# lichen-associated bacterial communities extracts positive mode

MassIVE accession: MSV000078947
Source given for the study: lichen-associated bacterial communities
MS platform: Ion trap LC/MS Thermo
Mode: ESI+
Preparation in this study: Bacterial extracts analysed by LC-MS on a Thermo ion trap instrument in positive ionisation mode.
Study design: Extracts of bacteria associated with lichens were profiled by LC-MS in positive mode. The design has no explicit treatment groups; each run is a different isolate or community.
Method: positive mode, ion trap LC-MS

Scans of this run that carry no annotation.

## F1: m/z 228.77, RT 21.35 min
[100.50, 6]
[113.97, 5]
[128.09, 6]
[128.79, 66]
[140.84, 9]
[145.80, 10]
[146.81, 89]
[171.93, 6]
[186.75, 26]
[193.04, 19]
[199.48, 5]
[210.12, 47]
[210.97, 100]
[211.99, 4]
[216.98, 6]
[229.09, 13]

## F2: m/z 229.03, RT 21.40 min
[82.84, 6]
[108.98, 5]
[110.89, 8]
[114.10, 5]
[126.55, 5]
[128.78, 71]
[140.29, 4]
[141.00, 13]
[146.78, 60]
[181.83, 5]
[183.22, 6]
[187.95, 4]
[192.99, 13]
[201.03, 5]
[206.83, 5]
[210.12, 21]
[210.88, 100]
[228.93, 9]

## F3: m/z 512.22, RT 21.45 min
[154.88, 17]
[214.81, 58]
[250.50, 33]
[316.96, 13]
[333.03, 32]
[367.10, 15]
[381.27, 100]
[397.77, 64]
[408.42, 19]
[436.02, 15]
[452.90, 14]
[461.59, 17]
[467.13, 14]
[483.03, 23]
[493.56, 21]
[498.10, 89]
[499.53, 31]
[500.49, 75]

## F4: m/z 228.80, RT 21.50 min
[83.15, 5]
[128.69, 32]
[140.93, 8]
[146.86, 45]
[171.94, 4]
[193.00, 6]
[205.36, 6]
[210.17, 10]
[210.90, 100]

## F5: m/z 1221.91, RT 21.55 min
[533.91, 5]
[555.16, 5]
[654.88, 7]
[666.15, 18]
[703.65, 5]
[765.85, 6]
[778.09, 13]
[866.36, 15]
[867.11, 8]
[877.85, 10]
[890.03, 12]
[949.76, 8]
[978.17, 10]
[989.93, 23]
[991.03, 5]
[1069.87, 5]
[1090.04, 100]
[1090.98, 8]

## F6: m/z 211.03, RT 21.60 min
[66.96, 5]
[69.91, 24]
[85.74, 35]
[106.19, 7]
[126.96, 7]
[138.02, 7]
[140.91, 10]
[153.96, 4]
[155.12, 20]
[165.12, 6]
[165.92, 10]
[178.65, 5]
[183.06, 100]
[192.86, 26]
[193.98, 29]

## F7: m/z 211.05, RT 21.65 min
[69.82, 36]
[83.01, 5]
[85.86, 37]
[93.12, 5]
[130.71, 5]
[138.02, 10]
[150.64, 4]
[153.77, 4]
[154.70, 20]
[165.25, 5]
[166.07, 8]
[174.85, 8]
[181.00, 7]
[182.97, 100]
[192.85, 33]
[194.03, 19]

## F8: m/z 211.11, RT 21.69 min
[70.02, 52]
[85.97, 30]
[125.01, 9]
[126.33, 4]
[127.02, 14]
[128.85, 5]
[138.14, 8]
[155.00, 16]
[166.17, 15]
[174.97, 17]
[181.94, 9]
[182.99, 100]
[193.00, 41]
[194.05, 34]

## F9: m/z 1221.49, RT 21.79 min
[765.96, 20]
[778.22, 7]
[865.85, 14]
[877.99, 9]
[879.01, 18]
[889.91, 15]
[970.00, 4]
[978.23, 15]
[990.02, 27]
[998.05, 6]
[1090.03, 100]
[1090.69, 5]
[1221.70, 8]

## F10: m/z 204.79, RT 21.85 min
[71.88, 20]
[84.09, 37]
[110.15, 16]
[116.97, 35]
[119.67, 44]
[132.13, 18]
[145.07, 28]
[147.70, 17]
[149.14, 36]
[163.19, 17]
[166.41, 29]
[176.50, 100]
[177.12, 92]
[183.02, 19]
[188.03, 68]
[194.61, 33]
[201.01, 19]
[205.10, 34]

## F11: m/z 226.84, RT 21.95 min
[80.06, 9]
[86.05, 8]
[96.00, 5]
[99.41, 9]
[100.04, 32]
[113.24, 10]
[113.94, 5]
[117.41, 7]
[152.99, 11]
[158.93, 19]
[170.43, 7]
[176.95, 7]
[180.88, 11]
[199.09, 39]
[207.56, 5]
[209.04, 100]
[209.83, 10]
[226.97, 7]

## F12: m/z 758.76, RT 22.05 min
[458.18, 29]
[480.74, 11]
[490.23, 19]
[574.05, 33]
[622.79, 73]
[644.19, 32]
[660.58, 36]
[669.79, 100]
[673.21, 86]
[692.56, 57]
[698.71, 17]
[709.24, 7]
[715.38, 55]
[717.97, 84]
[726.09, 18]
[730.47, 29]
[740.76, 30]

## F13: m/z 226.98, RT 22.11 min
[86.03, 16]
[99.90, 8]
[152.82, 7]
[158.20, 7]
[158.87, 16]
[170.57, 6]
[180.96, 11]
[182.09, 6]
[198.24, 7]
[199.13, 22]
[208.94, 100]
[212.88, 4]
[227.38, 6]

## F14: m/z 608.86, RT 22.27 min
[363.66, 29]
[365.36, 7]
[459.88, 100]
[507.85, 16]
[551.13, 21]
[562.86, 5]
[580.10, 24]
[591.43, 15]

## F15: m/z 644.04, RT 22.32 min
[336.30, 56]
[412.04, 68]
[508.00, 61]
[518.98, 21]
[585.94, 42]
[597.17, 100]
[599.89, 42]
[623.10, 26]
[626.40, 94]

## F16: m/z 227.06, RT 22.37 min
[86.03, 19]
[99.99, 7]
[121.12, 4]
[157.11, 4]
[158.79, 14]
[199.06, 16]
[208.29, 7]
[209.08, 100]
[210.08, 6]

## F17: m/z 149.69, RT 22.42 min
[65.02, 15]
[120.99, 100]
[122.22, 25]
[131.10, 14]
[141.88, 15]

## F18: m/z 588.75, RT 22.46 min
[359.13, 22]
[372.44, 4]
[373.06, 4]
[447.08, 8]
[520.28, 1]
[530.84, 4]
[533.02, 5]
[543.47, 11]
[545.57, 5]
[561.40, 33]
[570.02, 4]
[571.17, 21]
[577.91, 14]
[588.54, 100]

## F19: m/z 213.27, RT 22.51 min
[72.03, 5]
[85.97, 9]
[139.98, 9]
[157.78, 24]
[167.94, 65]
[185.01, 100]
[186.09, 7]

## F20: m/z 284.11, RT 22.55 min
[130.10, 100]
[132.09, 30]
[153.00, 8]
[170.07, 26]
[238.88, 11]
[266.91, 8]

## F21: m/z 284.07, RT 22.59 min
[130.10, 100]
[132.13, 38]
[153.01, 8]
[170.03, 22]
[238.36, 6]
[239.01, 8]
[266.28, 6]
[266.89, 8]

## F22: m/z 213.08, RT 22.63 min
[72.00, 11]
[85.97, 5]
[139.95, 6]
[167.95, 53]
[184.21, 9]
[185.00, 100]
[195.34, 5]

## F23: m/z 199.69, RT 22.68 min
[73.80, 21]
[75.02, 24]
[115.03, 35]
[152.83, 7]
[154.04, 15]
[158.19, 19]
[158.83, 100]
[171.99, 31]
[175.10, 19]
[175.80, 15]
[176.49, 92]
[181.28, 14]
[182.07, 8]
[184.15, 33]
[192.94, 14]
[194.76, 23]
[197.57, 10]

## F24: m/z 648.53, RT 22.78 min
[352.37, 58]
[415.15, 21]
[463.82, 85]
[479.18, 98]
[557.16, 70]
[577.49, 53]
[580.68, 100]
[598.21, 86]
[600.54, 9]
[613.05, 9]
[621.44, 94]
[635.77, 88]

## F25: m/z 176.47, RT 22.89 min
[102.65, 12]
[104.85, 11]
[117.96, 7]
[131.14, 5]
[133.03, 15]
[135.07, 16]
[148.13, 73]
[154.07, 8]
[157.99, 13]
[158.94, 56]
[166.83, 3]
[171.74, 7]
[176.78, 100]

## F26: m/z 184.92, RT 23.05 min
[56.95, 6]
[68.81, 36]
[70.95, 9]
[79.07, 4]
[81.03, 34]
[86.90, 9]
[98.87, 100]
[116.54, 10]

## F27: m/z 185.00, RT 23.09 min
[68.91, 32]
[70.66, 7]
[79.00, 5]
[80.98, 24]
[86.94, 7]
[98.16, 7]
[98.88, 100]

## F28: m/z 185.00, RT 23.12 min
[58.73, 5]
[68.89, 39]
[70.86, 29]
[79.01, 10]
[81.03, 39]
[86.88, 12]
[98.87, 100]
[139.73, 6]

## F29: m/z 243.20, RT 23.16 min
[171.42, 5]
[172.08, 99]
[173.03, 15]
[174.15, 11]
[190.02, 9]
[199.89, 85]
[201.04, 12]
[215.26, 4]
[216.14, 100]
[217.16, 24]
[218.02, 10]
[243.12, 57]

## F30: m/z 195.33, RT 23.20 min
[58.05, 25]
[58.95, 14]
[69.88, 7]
[109.57, 5]
[135.01, 33]
[136.08, 5]
[138.01, 100]
[166.64, 6]
[176.95, 25]
[179.90, 22]
[181.07, 6]
[195.14, 32]

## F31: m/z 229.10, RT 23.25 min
[101.04, 5]
[128.26, 6]
[128.87, 51]
[140.76, 10]
[146.85, 42]
[182.85, 9]
[193.01, 9]
[200.90, 4]
[210.06, 5]
[210.87, 100]
[229.16, 6]

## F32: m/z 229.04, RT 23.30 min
[82.64, 7]
[110.84, 14]
[128.76, 77]
[140.82, 22]
[146.69, 55]
[183.85, 6]
[193.01, 12]
[200.17, 16]
[210.05, 8]
[210.92, 100]
[218.49, 5]
[229.31, 6]

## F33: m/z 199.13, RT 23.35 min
[71.91, 26]
[82.99, 8]
[85.91, 6]
[100.19, 18]
[113.90, 23]
[141.72, 13]
[144.98, 32]
[151.85, 18]
[152.74, 41]
[157.11, 16]
[157.87, 100]
[169.04, 16]
[170.03, 46]
[170.89, 16]
[174.49, 9]
[180.91, 18]
[184.99, 19]
[192.34, 7]

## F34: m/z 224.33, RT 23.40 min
[90.66, 7]
[92.91, 14]
[120.73, 19]
[134.79, 5]
[164.05, 5]
[164.79, 100]
[165.82, 6]
[168.96, 5]
[177.78, 5]
[179.99, 8]
[182.10, 15]
[183.10, 8]
[200.71, 17]
[204.96, 10]
[213.88, 9]
[224.29, 53]

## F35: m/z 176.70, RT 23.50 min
[107.48, 11]
[134.31, 7]
[135.10, 9]
[137.11, 13]
[148.19, 46]
[148.89, 37]
[157.90, 10]
[158.88, 100]
[160.26, 6]
[162.38, 12]
[176.89, 40]

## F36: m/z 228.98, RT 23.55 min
[84.91, 5]
[100.68, 12]
[110.87, 7]
[127.48, 7]
[128.79, 62]
[140.82, 9]
[144.78, 4]
[146.82, 53]
[184.10, 7]
[186.78, 4]
[193.06, 15]
[194.03, 5]
[196.12, 7]
[200.11, 7]
[205.50, 4]
[210.05, 21]
[210.93, 100]
[229.09, 11]

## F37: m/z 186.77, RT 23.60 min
[71.04, 4]
[80.55, 8]
[98.90, 9]
[99.90, 6]
[114.90, 11]
[129.02, 30]
[135.83, 8]
[142.77, 4]
[145.27, 7]
[146.37, 20]
[154.84, 6]
[158.91, 10]
[163.01, 5]
[163.73, 46]
[169.01, 15]
[170.60, 7]
[172.84, 11]
[181.48, 100]

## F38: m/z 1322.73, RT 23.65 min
[553.65, 11]
[554.72, 6]
[653.85, 10]
[654.78, 8]
[766.06, 28]
[867.10, 12]
[977.66, 26]
[979.36, 6]
[991.93, 6]
[1057.76, 9]
[1078.00, 17]
[1089.89, 46]
[1091.08, 16]
[1118.02, 5]
[1190.01, 100]
[1191.25, 12]
[1204.44, 7]
[1286.38, 6]

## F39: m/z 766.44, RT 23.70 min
[395.18, 45]
[459.15, 37]
[461.26, 66]
[508.30, 46]
[600.74, 26]
[615.99, 22]
[621.49, 17]
[629.40, 10]
[678.05, 12]
[680.46, 13]
[691.84, 10]
[698.39, 11]
[702.51, 21]
[707.40, 62]
[719.20, 8]
[722.37, 26]
[747.72, 59]
[766.58, 100]

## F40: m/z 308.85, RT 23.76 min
[134.89, 29]
[152.93, 25]
[174.76, 100]
[177.59, 26]
[179.14, 21]
[205.45, 31]
[206.06, 23]
[210.68, 19]
[224.86, 19]
[239.68, 36]
[246.70, 28]
[250.96, 46]
[265.12, 30]
[267.31, 46]
[271.04, 67]
[285.56, 37]
[291.03, 94]
[293.75, 34]

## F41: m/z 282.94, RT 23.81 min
[124.73, 17]
[170.94, 20]
[185.09, 52]
[210.95, 28]
[223.26, 41]
[225.51, 53]
[226.63, 30]
[233.94, 33]
[247.39, 22]
[248.20, 33]
[254.42, 21]
[265.15, 60]
[266.10, 100]
[267.34, 19]
[269.84, 25]
[273.44, 33]
[276.44, 17]
[282.98, 45]

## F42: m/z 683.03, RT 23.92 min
[429.00, 12]
[554.88, 39]
[556.49, 16]
[579.24, 8]
[614.68, 59]
[630.83, 35]
[638.16, 8]
[654.75, 37]
[664.09, 100]

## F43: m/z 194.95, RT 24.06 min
[57.98, 14]
[70.08, 13]
[84.11, 5]
[110.05, 7]
[121.13, 6]
[135.06, 75]
[136.15, 9]
[138.04, 100]
[138.93, 5]
[142.91, 5]
[148.50, 5]
[149.52, 10]
[153.84, 8]
[167.06, 14]
[175.92, 9]
[176.97, 10]
[195.15, 42]

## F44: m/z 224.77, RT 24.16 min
[83.30, 12]
[92.96, 19]
[107.89, 13]
[120.88, 22]
[123.98, 11]
[139.17, 14]
[150.81, 9]
[155.15, 29]
[164.92, 100]
[168.07, 16]
[179.07, 9]
[180.79, 44]
[183.01, 18]
[196.97, 43]
[205.96, 12]
[207.01, 29]
[219.71, 11]
[224.53, 39]

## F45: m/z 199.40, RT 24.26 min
[74.00, 25]
[88.30, 37]
[104.88, 13]
[111.06, 28]
[113.13, 11]
[120.63, 11]
[143.89, 36]
[157.87, 68]
[158.94, 18]
[160.67, 11]
[171.17, 47]
[175.64, 79]
[180.44, 52]
[181.06, 61]
[182.00, 20]
[184.39, 25]
[186.74, 36]
[199.41, 100]

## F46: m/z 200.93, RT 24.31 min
[100.99, 4]
[110.91, 26]
[128.74, 100]
[146.86, 16]
[158.47, 5]
[173.03, 7]
[176.35, 7]
[177.54, 16]
[182.32, 7]
[182.95, 50]

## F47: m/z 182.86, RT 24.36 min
[73.00, 10]
[86.07, 53]
[104.87, 17]
[110.82, 35]
[120.96, 15]
[127.05, 13]
[128.75, 21]
[136.82, 20]
[141.73, 79]
[146.77, 9]
[152.88, 41]
[153.88, 15]
[154.95, 33]
[156.79, 59]
[158.85, 49]
[159.57, 100]
[164.77, 29]
[182.72, 63]

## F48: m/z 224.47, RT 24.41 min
[78.80, 6]
[93.19, 11]
[120.61, 15]
[121.54, 4]
[159.11, 9]
[164.75, 100]
[182.13, 21]
[192.84, 11]
[197.11, 9]
[206.94, 17]
[210.92, 8]
[224.21, 10]

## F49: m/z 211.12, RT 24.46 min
[70.02, 48]
[85.94, 59]
[126.08, 13]
[127.00, 20]
[128.38, 15]
[137.60, 8]
[138.21, 6]
[140.91, 14]
[150.73, 7]
[154.32, 15]
[154.99, 25]
[168.99, 16]
[174.97, 6]
[182.36, 30]
[183.08, 100]
[192.95, 54]
[193.97, 16]
[211.11, 12]

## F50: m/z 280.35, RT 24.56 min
[148.12, 16]
[148.99, 90]
[192.87, 33]
[193.72, 44]
[205.72, 76]
[213.17, 38]
[216.97, 16]
[223.11, 17]
[234.99, 32]
[236.03, 18]
[252.46, 42]
[253.09, 22]
[256.11, 60]
[261.96, 100]
[264.01, 40]
[264.90, 16]
[268.14, 38]
[280.74, 97]

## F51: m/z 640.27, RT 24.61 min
[288.79, 19]
[338.27, 21]
[346.63, 19]
[382.12, 22]
[395.96, 6]
[427.23, 12]
[496.94, 12]
[508.31, 33]
[572.36, 100]
[579.45, 11]
[582.51, 9]
[584.20, 15]
[596.27, 47]
[612.17, 43]
[613.71, 65]
[639.91, 39]

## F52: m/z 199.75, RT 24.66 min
[88.07, 14]
[99.93, 4]
[152.64, 4]
[154.95, 7]
[157.97, 21]
[158.88, 59]
[163.01, 5]
[171.07, 27]
[172.28, 11]
[173.07, 8]
[173.83, 7]
[174.85, 12]
[175.79, 27]
[176.60, 100]
[181.09, 11]
[182.23, 11]
[188.99, 9]
[200.10, 28]

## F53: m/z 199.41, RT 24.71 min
[66.95, 33]
[70.16, 29]
[71.92, 46]
[73.98, 34]
[88.08, 24]
[99.75, 34]
[114.89, 21]
[125.17, 21]
[137.07, 41]
[157.55, 100]
[166.81, 78]
[168.20, 28]
[171.22, 69]
[174.92, 24]
[175.66, 42]
[180.98, 31]
[181.82, 25]
[199.34, 33]

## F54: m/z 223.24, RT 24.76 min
[129.86, 30]
[148.99, 70]
[150.30, 15]
[163.05, 53]
[163.78, 18]
[164.91, 63]
[166.91, 100]
[167.52, 39]
[177.91, 32]
[178.91, 19]
[179.86, 22]
[192.49, 18]
[193.91, 23]
[195.06, 49]
[203.91, 25]
[204.80, 24]
[213.50, 73]
[223.09, 68]

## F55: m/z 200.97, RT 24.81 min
[110.89, 21]
[128.79, 100]
[146.83, 20]
[164.83, 5]
[172.88, 8]
[177.70, 6]
[182.87, 38]
[200.93, 10]

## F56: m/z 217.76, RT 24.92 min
[69.85, 17]
[126.35, 11]
[128.98, 16]
[130.74, 16]
[133.16, 26]
[135.02, 26]
[136.09, 19]
[159.94, 14]
[173.90, 28]
[176.15, 12]
[182.68, 26]
[188.91, 46]
[193.88, 32]
[194.70, 41]
[201.04, 11]
[206.31, 50]
[217.45, 100]
[218.14, 86]

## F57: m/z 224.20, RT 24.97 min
[79.17, 15]
[93.05, 5]
[120.80, 17]
[150.10, 6]
[164.15, 8]
[164.93, 100]
[167.20, 4]
[177.43, 4]
[178.94, 6]
[180.99, 9]
[195.08, 6]
[195.99, 4]
[199.95, 5]
[200.73, 7]
[205.23, 12]
[207.05, 5]
[219.83, 9]

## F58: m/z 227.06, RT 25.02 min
[85.85, 22]
[99.94, 10]
[132.63, 11]
[137.97, 8]
[142.96, 10]
[153.41, 7]
[158.16, 5]
[158.85, 19]
[166.70, 5]
[180.24, 7]
[181.28, 6]
[182.91, 9]
[197.94, 11]
[199.06, 22]
[209.05, 100]
[220.60, 5]
[224.90, 6]
[227.27, 8]

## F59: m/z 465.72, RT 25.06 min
[305.91, 45]
[331.17, 31]
[379.30, 18]
[404.41, 19]
[405.06, 21]
[407.62, 45]
[418.80, 30]
[421.20, 50]
[424.22, 51]
[429.37, 14]
[430.30, 48]
[433.15, 15]
[436.32, 55]
[438.99, 63]
[442.57, 28]
[447.32, 100]
[456.66, 76]
[465.45, 67]

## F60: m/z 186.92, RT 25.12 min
[98.96, 8]
[106.62, 6]
[114.86, 17]
[125.36, 10]
[128.66, 15]
[135.79, 17]
[142.56, 11]
[146.46, 9]
[155.08, 7]
[159.07, 7]
[163.72, 26]
[167.35, 7]
[168.21, 23]
[168.97, 100]
[176.48, 14]
[181.56, 71]
[185.12, 8]
[186.94, 16]

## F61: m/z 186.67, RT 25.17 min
[90.03, 15]
[99.08, 23]
[99.97, 21]
[111.01, 16]
[114.62, 57]
[128.85, 68]
[129.77, 22]
[141.30, 13]
[142.94, 30]
[146.55, 30]
[155.07, 14]
[158.81, 62]
[163.78, 100]
[168.75, 41]
[169.68, 17]
[176.76, 19]
[181.06, 52]
[181.74, 99]

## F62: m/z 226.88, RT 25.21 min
[85.88, 23]
[100.01, 6]
[153.84, 6]
[158.69, 7]
[181.99, 47]
[199.03, 100]
[209.07, 13]

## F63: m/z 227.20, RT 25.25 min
[85.94, 20]
[153.97, 8]
[181.01, 5]
[182.03, 59]
[199.03, 100]
[209.01, 12]
[226.92, 4]

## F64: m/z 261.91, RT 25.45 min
[81.00, 33]
[84.87, 25]
[85.93, 33]
[120.12, 90]
[154.60, 28]
[174.72, 77]
[182.66, 25]
[190.52, 29]
[204.06, 31]
[212.57, 24]
[214.84, 57]
[232.61, 35]
[233.22, 69]
[234.04, 65]
[235.02, 45]
[242.38, 31]
[243.15, 33]
[262.20, 100]

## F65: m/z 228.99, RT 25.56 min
[83.05, 6]
[86.00, 8]
[110.75, 17]
[120.81, 6]
[128.31, 26]
[128.98, 54]
[140.77, 18]
[145.68, 13]
[146.84, 65]
[172.24, 8]
[175.08, 8]
[180.77, 5]
[192.98, 28]
[200.00, 12]
[202.48, 9]
[209.95, 37]
[210.96, 100]
[229.00, 10]

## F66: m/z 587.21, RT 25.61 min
[497.35, 45]
[525.20, 80]
[531.42, 9]
[540.66, 97]
[542.23, 33]
[551.21, 47]
[568.16, 44]
[569.17, 100]
[576.40, 4]
[586.97, 46]

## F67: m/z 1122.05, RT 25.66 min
[442.64, 6]
[666.38, 11]
[678.18, 7]
[765.91, 23]
[777.73, 20]
[878.00, 35]
[889.97, 53]
[969.61, 4]
[989.95, 100]
[990.89, 10]
[1007.94, 5]
[1055.96, 9]
[1102.10, 8]
[1121.76, 7]

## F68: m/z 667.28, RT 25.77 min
[351.94, 18]
[495.63, 4]
[507.38, 9]
[524.26, 8]
[546.56, 13]
[561.50, 7]
[575.67, 73]
[592.36, 24]
[596.17, 18]
[598.62, 29]
[621.23, 50]
[628.28, 18]
[639.32, 7]
[640.05, 28]
[648.49, 65]
[649.33, 57]
[650.40, 100]
[667.38, 25]

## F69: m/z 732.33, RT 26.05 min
[462.80, 13]
[478.88, 23]
[519.28, 25]
[521.34, 37]
[632.28, 24]
[663.86, 30]
[670.23, 28]
[681.71, 10]
[682.74, 22]
[686.17, 59]
[689.78, 58]
[698.16, 23]
[702.05, 35]
[704.14, 100]
[705.39, 45]
[712.97, 94]
[713.95, 29]
[732.63, 19]

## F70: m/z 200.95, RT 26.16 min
[83.00, 5]
[100.97, 7]
[110.86, 8]
[127.51, 5]
[128.78, 100]
[146.81, 12]
[158.85, 5]
[172.93, 6]
[176.97, 5]
[182.79, 20]
[200.77, 4]

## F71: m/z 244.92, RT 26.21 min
[69.93, 26]
[120.00, 85]
[124.55, 15]
[144.97, 21]
[147.19, 30]
[148.04, 23]
[174.26, 29]
[186.79, 35]
[188.44, 39]
[199.33, 22]
[200.20, 38]
[203.23, 20]
[206.72, 15]
[217.18, 100]
[220.72, 14]
[226.09, 65]
[227.00, 40]
[245.20, 96]

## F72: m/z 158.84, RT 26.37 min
[71.90, 23]
[88.78, 80]
[90.99, 14]
[103.61, 9]
[106.88, 13]
[111.88, 28]
[114.42, 31]
[124.67, 100]
[128.88, 88]
[129.81, 7]
[131.91, 40]
[135.77, 8]
[137.37, 11]
[140.76, 35]
[146.65, 96]
[148.84, 18]
[153.16, 25]
[154.97, 32]

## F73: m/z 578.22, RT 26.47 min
[359.32, 40]
[395.16, 25]
[408.33, 53]
[490.07, 39]
[508.50, 100]
[510.48, 67]
[514.48, 37]
[528.57, 32]
[533.19, 26]
[534.20, 74]
[536.78, 62]
[545.48, 58]
[549.22, 26]
[550.10, 29]
[559.44, 82]
[560.37, 41]
[576.38, 63]
[578.41, 37]

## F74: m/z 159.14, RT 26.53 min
[70.99, 28]
[72.66, 8]
[86.55, 6]
[88.77, 72]
[90.90, 21]
[106.55, 17]
[107.67, 25]
[114.09, 32]
[114.82, 10]
[117.43, 11]
[124.63, 13]
[128.81, 100]
[131.93, 14]
[134.87, 18]
[135.91, 17]
[140.83, 12]
[144.29, 5]
[146.47, 87]
